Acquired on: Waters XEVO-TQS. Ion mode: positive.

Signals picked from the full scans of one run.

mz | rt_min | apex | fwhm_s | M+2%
304.156 | 1.16 | 1.3e8 | 209 | -
304.092 | 1.16 | 1.3e8 | 209 | -
304.028 | 1.16 | 1.3e8 | 209 | -
303.964 | 1.16 | 1.3e8 | 209 | -
303.900 | 1.16 | 1.3e8 | 209 | -
304.220 | 1.16 | 1.3e8 | 209 | -
304.284 | 1.16 | 1.3e8 | 209 | -
304.348 | 1.16 | 1.3e8 | 209 | -
304.540 | 1.16 | 1.3e8 | 209 | -
304.412 | 1.16 | 1.3e8 | 209 | -
304.476 | 1.16 | 1.3e8 | 209 | -
304.604 | 1.16 | 1.3e8 | 206 | -
303.772 | 1.16 | 1.3e8 | 206 | -
333.795 | 1.16 | 1.2e8 | 177 | -
334.179 | 1.16 | 1.0e8 | 174 | -
334.307 | 1.16 | 1.0e8 | 193 | -
334.371 | 1.16 | 1.0e8 | 202 | -
334.051 | 1.16 | 1.0e8 | 177 | -
333.859 | 1.16 | 1.0e8 | 187 | -
334.243 | 1.16 | 9.9e7 | 187 | -
334.435 | 1.16 | 9.6e7 | 190 | -
334.115 | 1.16 | 9.5e7 | 206 | -
333.923 | 1.16 | 9.1e7 | 206 | -
333.987 | 1.16 | 8.9e7 | 177 | -
334.499 | 1.16 | 8.7e7 | 184 | -
303.708 | 1.16 | 8.3e7 | 174 | -
334.564 | 1.16 | 7.5e7 | 196 | -
361.898 | 1.16 | 6.7e7 | 190 | -
305.244 | 1.16 | 6.7e7 | 177 | -
305.116 | 1.16 | 6.6e7 | 177 | -
362.474 | 1.16 | 6.2e7 | 199 | -
304.924 | 1.16 | 6.0e7 | 177 | -
334.628 | 1.16 | 6.0e7 | 155 | -
305.436 | 1.16 | 5.9e7 | 206 | -
304.988 | 1.16 | 5.9e7 | 180 | -
362.538 | 1.16 | 5.8e7 | 76 | -
304.732 | 1.16 | 5.8e7 | 177 | -
304.796 | 1.16 | 5.6e7 | 177 | -
305.564 | 1.16 | 4.2e7 | 177 | -
334.692 | 1.16 | 3.4e7 | 187 | -
240.202 | 1.16 | 3.2e7 | 174 | -
240.330 | 1.16 | 3.1e7 | 174 | -
240.138 | 1.16 | 3.1e7 | 174 | -
240.074 | 1.16 | 2.9e7 | 174 | -
240.394 | 1.16 | 2.9e7 | 171 | -
313.310 | 1.21 | 1.3e8 | 19 | -
313.246 | 1.21 | 1.2e8 | 19 | -
359.658 | 1.21 | 1.0e8 | 202 | -
312.798 | 1.21 | 8.2e7 | 16 | -
305.052 | 1.21 | 6.6e7 | 177 | -
305.180 | 1.21 | 6.4e7 | 177 | -
305.372 | 1.21 | 6.3e7 | 177 | -
305.500 | 1.21 | 5.0e7 | 174 | -
313.118 | 1.27 | 1.3e8 | 19 | -
313.182 | 1.27 | 1.3e8 | 19 | -
313.374 | 1.27 | 1.2e8 | 19 | -
312.990 | 1.27 | 1.1e8 | 19 | -
312.926 | 1.27 | 1.1e8 | 22 | -
313.438 | 1.27 | 1.0e8 | 19 | -
312.862 | 1.27 | 1.0e8 | 19 | -
448.957 | 1.27 | 9.4e7 | 13 | -
313.502 | 1.27 | 9.0e7 | 22 | -
331.619 | 1.27 | 7.1e7 | 51 | -
312.734 | 1.27 | 6.7e7 | 13 | -
513.737 | 1.27 | 3.0e7 | 57 | -
459.775 | 1.32 | 3.8e7 | 73 | -
513.993 | 1.37 | 1.3e8 | 215 | -
303.900 | 1.42 | 1.3e8 | 209 | -
486.212 | 1.42 | 1.3e8 | 76 | -
459.583 | 1.42 | 7.8e7 | 73 | -
485.828 | 1.42 | 6.9e7 | 73 | -
486.853 | 1.42 | 6.1e7 | 76 | -
487.429 | 1.42 | 5.4e7 | 76 | -
486.981 | 1.42 | 5.1e7 | 76 | -
514.634 | 1.48 | 1.3e8 | 361 | -
459.007 | 1.48 | 8.7e7 | 73 | -
457.727 | 1.48 | 4.2e7 | 73 | -
454.078 | 1.53 | 1.3e8 | 47 | -
454.142 | 1.53 | 1.3e8 | 47 | -
313.310 | 1.58 | 1.3e8 | 13 | -
313.054 | 1.58 | 1.3e8 | 13 | -
313.118 | 1.58 | 1.3e8 | 13 | -
313.374 | 1.58 | 1.3e8 | 13 | -
313.246 | 1.58 | 1.3e8 | 13 | -
313.182 | 1.58 | 1.2e8 | 13 | -
312.990 | 1.58 | 1.2e8 | 13 | -
313.438 | 1.58 | 1.1e8 | 16 | -
312.926 | 1.58 | 1.1e8 | 13 | -
312.862 | 1.58 | 9.7e7 | 13 | -
313.502 | 1.58 | 9.6e7 | 16 | -
452.094 | 1.63 | 1.3e8 | 28 | -
708.389 | 1.63 | 8.0e7 | 16 | -
708.261 | 1.63 | 7.7e7 | 16 | -
708.197 | 1.63 | 7.7e7 | 13 | -
708.325 | 1.63 | 7.6e7 | 16 | -
708.133 | 1.63 | 7.5e7 | 16 | -
708.005 | 1.63 | 7.2e7 | 13 | -
708.453 | 1.63 | 7.1e7 | 13 | -
708.517 | 1.63 | 7.0e7 | 16 | -
708.069 | 1.63 | 6.7e7 | 16 | -
707.941 | 1.63 | 6.0e7 | 16 | -
708.645 | 1.63 | 5.8e7 | 16 | -
707.877 | 1.63 | 5.7e7 | 16 | -
708.581 | 1.63 | 5.7e7 | 16 | -
708.709 | 1.63 | 4.8e7 | 16 | -
708.773 | 1.63 | 4.7e7 | 13 | -
707.813 | 1.63 | 4.5e7 | 16 | -
708.837 | 1.63 | 4.4e7 | 13 | -
709.349 | 1.63 | 4.2e7 | 16 | -
708.901 | 1.63 | 3.9e7 | 13 | -
709.221 | 1.63 | 3.8e7 | 16 | -
709.093 | 1.63 | 3.7e7 | 16 | -
709.157 | 1.63 | 3.7e7 | 16 | -
709.029 | 1.63 | 3.6e7 | 13 | -
708.965 | 1.63 | 3.6e7 | 16 | -
709.413 | 1.63 | 3.5e7 | 16 | -
709.541 | 1.63 | 3.3e7 | 19 | -
707.749 | 1.63 | 3.3e7 | 13 | -
709.285 | 1.63 | 3.3e7 | 16 | -
709.477 | 1.63 | 3.2e7 | 16 | -
709.606 | 1.63 | 3.0e7 | 16 | -
514.057 | 1.69 | 1.3e8 | 215 | -
514.121 | 1.69 | 1.3e8 | 215 | -
454.654 | 1.69 | 1.3e8 | 19 | -
455.038 | 1.69 | 1.3e8 | 16 | -
453.630 | 1.69 | 1.3e8 | 28 | -
453.566 | 1.69 | 1.3e8 | 16 | -
455.423 | 1.69 | 1.3e8 | 13 | -
476.291 | 1.69 | 1.3e8 | 16 | -
476.227 | 1.69 | 1.3e8 | 16 | -
476.099 | 1.69 | 1.3e8 | 16 | -
476.034 | 1.69 | 1.3e8 | 16 | -
476.162 | 1.69 | 1.3e8 | 16 | -
475.971 | 1.69 | 1.3e8 | 16 | -
475.906 | 1.69 | 1.3e8 | 16 | -
475.842 | 1.69 | 1.2e8 | 16 | -
476.355 | 1.69 | 1.2e8 | 16 | -
455.487 | 1.69 | 1.2e8 | 13 | -
475.778 | 1.69 | 1.1e8 | 16 | -
476.419 | 1.69 | 1.1e8 | 16 | -
475.714 | 1.69 | 1.0e8 | 16 | -
455.551 | 1.69 | 9.5e7 | 13 | -
436.027 | 1.69 | 9.0e7 | 13 | -
436.091 | 1.69 | 8.7e7 | 13 | -
476.483 | 1.69 | 8.7e7 | 16 | -
436.219 | 1.69 | 8.7e7 | 13 | -
436.283 | 1.69 | 8.5e7 | 13 | -
436.155 | 1.69 | 8.2e7 | 13 | -
475.650 | 1.69 | 8.2e7 | 16 | -
435.963 | 1.69 | 8.1e7 | 13 | -
435.899 | 1.69 | 8.0e7 | 13 | -
436.347 | 1.69 | 7.6e7 | 13 | -
476.547 | 1.69 | 7.4e7 | 13 | -
435.835 | 1.69 | 7.4e7 | 13 | -
436.411 | 1.69 | 7.2e7 | 19 | -
455.615 | 1.69 | 6.5e7 | 16 | -
436.475 | 1.69 | 6.5e7 | 13 | -
476.611 | 1.69 | 5.5e7 | 16 | -
497.927 | 1.69 | 3.8e7 | 25 | -
498.119 | 1.69 | 3.8e7 | 25 | -
498.055 | 1.69 | 3.7e7 | 25 | -
498.183 | 1.69 | 3.6e7 | 32 | -
498.247 | 1.69 | 3.5e7 | 32 | -
497.991 | 1.69 | 3.3e7 | 32 | -
498.311 | 1.69 | 3.3e7 | 25 | -
497.863 | 1.69 | 3.2e7 | 25 | -
497.799 | 1.69 | 3.0e7 | 22 | -
498.375 | 1.69 | 3.0e7 | 25 | -
451.582 | 1.74 | 1.3e8 | 9 | -
451.646 | 1.74 | 1.3e8 | 16 | -
451.710 | 1.74 | 1.3e8 | 25 | -
452.542 | 1.74 | 1.3e8 | 16 | -
452.606 | 1.74 | 1.3e8 | 16 | -
452.670 | 1.74 | 1.3e8 | 13 | -
452.734 | 1.74 | 1.3e8 | 13 | -
452.798 | 1.74 | 1.3e8 | 13 | -
452.478 | 1.74 | 1.3e8 | 28 | -
473.986 | 1.74 | 1.2e8 | 13 | -
474.050 | 1.74 | 1.2e8 | 13 | -
473.858 | 1.74 | 1.1e8 | 13 | -
474.370 | 1.74 | 1.0e8 | 13 | -
474.434 | 1.74 | 9.3e7 | 13 | -
304.412 | 1.90 | 1.3e8 | 209 | -
304.092 | 1.95 | 1.3e8 | 209 | -
758.059 | 1.95 | 7.4e7 | 54 | -
757.547 | 1.95 | 5.9e7 | 60 | -
758.315 | 1.95 | 5.8e7 | 57 | -
758.699 | 1.95 | 5.8e7 | 57 | -
759.147 | 1.95 | 5.5e7 | 54 | -
759.915 | 1.95 | 5.0e7 | 57 | -
759.723 | 1.95 | 4.8e7 | 57 | -
760.043 | 1.95 | 4.7e7 | 54 | -
759.595 | 1.95 | 4.7e7 | 51 | -
760.235 | 1.95 | 4.2e7 | 51 | -
760.363 | 1.95 | 3.8e7 | 51 | -
760.299 | 1.95 | 3.7e7 | 57 | -
757.931 | 2.00 | 7.6e7 | 57 | -
757.739 | 2.00 | 7.4e7 | 54 | -
757.803 | 2.00 | 7.4e7 | 54 | -
758.251 | 2.00 | 6.6e7 | 57 | -
758.187 | 2.00 | 6.5e7 | 57 | -
758.827 | 2.00 | 5.8e7 | 57 | -
758.571 | 2.00 | 5.8e7 | 57 | -
758.891 | 2.00 | 5.5e7 | 54 | -
758.635 | 2.00 | 5.4e7 | 57 | -
759.339 | 2.00 | 4.7e7 | 47 | -
759.531 | 2.00 | 4.4e7 | 54 | -
759.403 | 2.00 | 4.4e7 | 57 | -
757.675 | 2.06 | 7.0e7 | 60 | -
757.867 | 2.06 | 7.0e7 | 60 | -
758.379 | 2.06 | 6.0e7 | 51 | -
758.443 | 2.06 | 5.7e7 | 57 | -
758.507 | 2.06 | 5.6e7 | 54 | -
757.419 | 2.06 | 4.0e7 | 51 | -
757.995 | 2.11 | 7.7e7 | 57 | -
757.611 | 2.11 | 6.2e7 | 54 | -
757.483 | 2.11 | 5.2e7 | 57 | -
304.220 | 2.16 | 1.3e8 | 209 | -
304.284 | 2.43 | 1.3e8 | 209 | -
304.348 | 2.43 | 1.3e8 | 209 | -
304.220 | 2.48 | 1.3e8 | 209 | -
304.156 | 2.48 | 1.3e8 | 209 | -
304.412 | 2.48 | 1.3e8 | 209 | -
514.377 | 2.53 | 1.3e8 | 380 | -
514.250 | 2.53 | 1.3e8 | 376 | -
514.185 | 2.53 | 1.3e8 | 376 | -
304.092 | 2.53 | 1.3e8 | 209 | -
458.239 | 2.53 | 1.3e8 | 215 | -
458.303 | 2.53 | 1.3e8 | 215 | -
458.367 | 2.53 | 1.3e8 | 215 | -
178.166 | 2.64 | 9.2e7 | 13 | -
178.038 | 2.64 | 8.8e7 | 13 | -
178.230 | 2.64 | 8.6e7 | 13 | -
178.102 | 2.64 | 8.4e7 | 13 | -
178.294 | 2.64 | 8.0e7 | 13 | -
177.974 | 2.64 | 7.6e7 | 13 | -
177.782 | 2.64 | 6.5e7 | 13 | -
140.265 | 3.01 | 3.7e7 | 44 | -
139.881 | 3.06 | 4.4e7 | 47 | -
193.147 | 3.11 | 5.8e7 | 13 | -
193.083 | 3.11 | 5.6e7 | 13 | -
193.211 | 3.11 | 5.5e7 | 13 | -
140.009 | 3.11 | 5.1e7 | 41 | -
193.339 | 3.11 | 5.0e7 | 13 | -
139.945 | 3.11 | 4.8e7 | 44 | -
139.753 | 3.11 | 4.7e7 | 44 | -
140.073 | 3.11 | 4.6e7 | 47 | -
140.137 | 3.11 | 4.4e7 | 44 | -
139.817 | 3.11 | 4.4e7 | 44 | -
139.689 | 3.11 | 4.3e7 | 44 | -
140.201 | 3.11 | 4.1e7 | 44 | -
139.625 | 3.11 | 3.4e7 | 47 | -
139.561 | 3.11 | 3.0e7 | 41 | -
304.284 | 3.27 | 1.3e8 | 209 | -
304.220 | 3.32 | 1.3e8 | 209 | -
304.348 | 3.32 | 1.3e8 | 209 | -
684.002 | 3.32 | 8.0e7 | 25 | -
683.874 | 3.32 | 7.9e7 | 25 | -
683.682 | 3.32 | 7.2e7 | 25 | -
683.554 | 3.32 | 6.9e7 | 25 | -
758.123 | 3.32 | 6.7e7 | 28 | -
684.322 | 3.32 | 6.1e7 | 28 | -
831.922 | 3.32 | 5.7e7 | 28 | -
831.986 | 3.32 | 5.7e7 | 28 | -
832.050 | 3.32 | 5.5e7 | 28 | -
685.027 | 3.32 | 5.4e7 | 28 | -
832.114 | 3.32 | 5.3e7 | 28 | -
831.858 | 3.32 | 5.3e7 | 28 | -
684.579 | 3.32 | 5.3e7 | 28 | -
831.794 | 3.32 | 5.0e7 | 28 | -
832.178 | 3.32 | 5.0e7 | 28 | -
832.754 | 3.32 | 4.9e7 | 28 | -
832.434 | 3.32 | 4.9e7 | 28 | -
832.370 | 3.32 | 4.9e7 | 28 | -
831.730 | 3.32 | 4.9e7 | 28 | -
685.155 | 3.32 | 4.8e7 | 25 | -
831.666 | 3.32 | 4.7e7 | 28 | -
832.498 | 3.32 | 4.6e7 | 28 | -
686.051 | 3.32 | 4.5e7 | 25 | -
832.242 | 3.32 | 4.5e7 | 28 | -
831.602 | 3.32 | 4.5e7 | 32 | -
685.731 | 3.32 | 4.5e7 | 25 | -
832.306 | 3.32 | 4.5e7 | 28 | -
759.467 | 3.32 | 4.4e7 | 28 | -
832.946 | 3.32 | 4.4e7 | 28 | -
832.818 | 3.32 | 4.3e7 | 28 | -
832.690 | 3.32 | 4.3e7 | 28 | -
685.859 | 3.32 | 4.2e7 | 28 | -
685.539 | 3.32 | 4.2e7 | 25 | -
833.138 | 3.32 | 4.2e7 | 28 | -
832.562 | 3.32 | 4.1e7 | 28 | -
686.115 | 3.32 | 4.1e7 | 25 | -
833.074 | 3.32 | 4.1e7 | 28 | -
831.538 | 3.32 | 4.0e7 | 28 | -
833.010 | 3.32 | 4.0e7 | 28 | -
832.882 | 3.32 | 3.9e7 | 32 | -
833.778 | 3.32 | 3.9e7 | 32 | -
686.179 | 3.32 | 3.8e7 | 28 | -
833.522 | 3.32 | 3.8e7 | 32 | -
833.906 | 3.32 | 3.8e7 | 32 | -
833.202 | 3.32 | 3.7e7 | 28 | -
833.714 | 3.32 | 3.7e7 | 35 | -
833.650 | 3.32 | 3.7e7 | 32 | -
834.034 | 3.32 | 3.6e7 | 32 | -
686.243 | 3.32 | 3.6e7 | 25 | -
834.162 | 3.32 | 3.6e7 | 25 | -
833.586 | 3.32 | 3.6e7 | 28 | -
833.394 | 3.32 | 3.6e7 | 25 | -
833.330 | 3.32 | 3.6e7 | 28 | -
833.458 | 3.32 | 3.5e7 | 32 | -
833.970 | 3.32 | 3.5e7 | 32 | -
833.842 | 3.32 | 3.5e7 | 32 | -
833.266 | 3.32 | 3.4e7 | 32 | -
831.474 | 3.32 | 3.4e7 | 32 | -
834.098 | 3.32 | 3.3e7 | 32 | -
834.226 | 3.32 | 3.1e7 | 35 | -
760.427 | 3.32 | 3.1e7 | 28 | -
760.491 | 3.32 | 3.1e7 | 32 | -
684.130 | 3.38 | 7.5e7 | 25 | -
683.746 | 3.38 | 7.4e7 | 25 | -
684.258 | 3.38 | 6.5e7 | 25 | -
684.514 | 3.38 | 5.4e7 | 28 | -
684.835 | 3.38 | 5.3e7 | 28 | -
683.490 | 3.38 | 5.1e7 | 25 | -
685.795 | 3.38 | 4.7e7 | 25 | -
685.283 | 3.38 | 4.3e7 | 25 | -
685.475 | 3.38 | 4.1e7 | 25 | -
609.881 | 3.38 | 4.1e7 | 28 | -
609.945 | 3.38 | 4.0e7 | 28 | -
609.753 | 3.38 | 4.0e7 | 28 | -
610.009 | 3.38 | 3.9e7 | 28 | -
609.817 | 3.38 | 3.9e7 | 28 | -
683.426 | 3.38 | 3.9e7 | 28 | -
609.689 | 3.38 | 3.9e7 | 32 | -
610.073 | 3.38 | 3.8e7 | 28 | -
610.137 | 3.38 | 3.8e7 | 28 | -
609.625 | 3.38 | 3.7e7 | 28 | -
610.201 | 3.38 | 3.6e7 | 25 | -
686.371 | 3.38 | 3.1e7 | 25 | -
610.265 | 3.38 | 3.1e7 | 25 | -
610.329 | 3.38 | 3.0e7 | 28 | -
181.047 | 3.90 | 3.3e7 | 44 | -
180.919 | 3.90 | 3.1e7 | 44 | -
180.791 | 3.90 | 3.1e7 | 44 | -
181.111 | 3.90 | 3.0e7 | 44 | -
140.137 | 4.17 | 5.2e7 | 28 | -
139.689 | 4.17 | 4.2e7 | 41 | -
140.009 | 4.22 | 5.8e7 | 28 | -
139.881 | 4.22 | 5.5e7 | 41 | -
140.073 | 4.22 | 5.5e7 | 41 | -
139.945 | 4.22 | 5.5e7 | 41 | -
139.753 | 4.22 | 5.1e7 | 41 | -
139.817 | 4.22 | 5.1e7 | 41 | -
140.201 | 4.22 | 4.7e7 | 41 | -
140.265 | 4.22 | 4.1e7 | 41 | -
139.625 | 4.22 | 4.1e7 | 41 | -
139.561 | 4.22 | 3.1e7 | 41 | -
268.562 | 4.59 | 1.3e8 | 19 | -
760.491 | 4.59 | 1.3e8 | 13 | -
760.427 | 4.59 | 1.3e8 | 13 | -
760.363 | 4.59 | 1.3e8 | 13 | -
268.498 | 4.59 | 1.3e8 | 19 | -
268.434 | 4.59 | 1.3e8 | 16 | -
760.299 | 4.59 | 1.3e8 | 13 | -
515.018 | 4.59 | 1.3e8 | 19 | -
269.010 | 4.59 | 1.3e8 | 22 | -
760.683 | 4.59 | 1.3e8 | 13 | -
760.555 | 4.59 | 1.3e8 | 13 | -
268.882 | 4.59 | 1.3e8 | 22 | -
760.619 | 4.59 | 1.3e8 | 13 | -
760.235 | 4.59 | 1.3e8 | 13 | -
514.313 | 4.59 | 1.3e8 | 380 | -
514.377 | 4.59 | 1.3e8 | 380 | -
514.442 | 4.59 | 1.3e8 | 380 | -
514.506 | 4.59 | 1.3e8 | 376 | -
514.634 | 4.59 | 1.3e8 | 361 | -
514.762 | 4.59 | 1.3e8 | 25 | -
515.530 | 4.59 | 1.3e8 | 16 | -
515.466 | 4.59 | 1.3e8 | 19 | -
514.826 | 4.59 | 1.3e8 | 22 | -
515.402 | 4.59 | 1.3e8 | 19 | -
515.338 | 4.59 | 1.3e8 | 16 | -
514.890 | 4.59 | 1.3e8 | 22 | -
515.274 | 4.59 | 1.3e8 | 19 | -
515.210 | 4.59 | 1.3e8 | 19 | -
515.146 | 4.59 | 1.3e8 | 16 | -
515.082 | 4.59 | 1.3e8 | 16 | -
514.954 | 4.59 | 1.3e8 | 19 | -
514.698 | 4.59 | 1.3e8 | 171 | -
761.259 | 4.59 | 1.3e8 | 16 | -
761.195 | 4.59 | 1.3e8 | 16 | -
760.747 | 4.59 | 1.3e8 | 16 | -
514.569 | 4.59 | 1.3e8 | 373 | -
761.131 | 4.59 | 1.3e8 | 13 | -
761.067 | 4.59 | 1.3e8 | 16 | -
761.003 | 4.59 | 1.3e8 | 16 | -
760.939 | 4.59 | 1.3e8 | 16 | -
760.875 | 4.59 | 1.3e8 | 13 | -
760.811 | 4.59 | 1.3e8 | 13 | -
269.458 | 4.59 | 1.3e8 | 13 | -
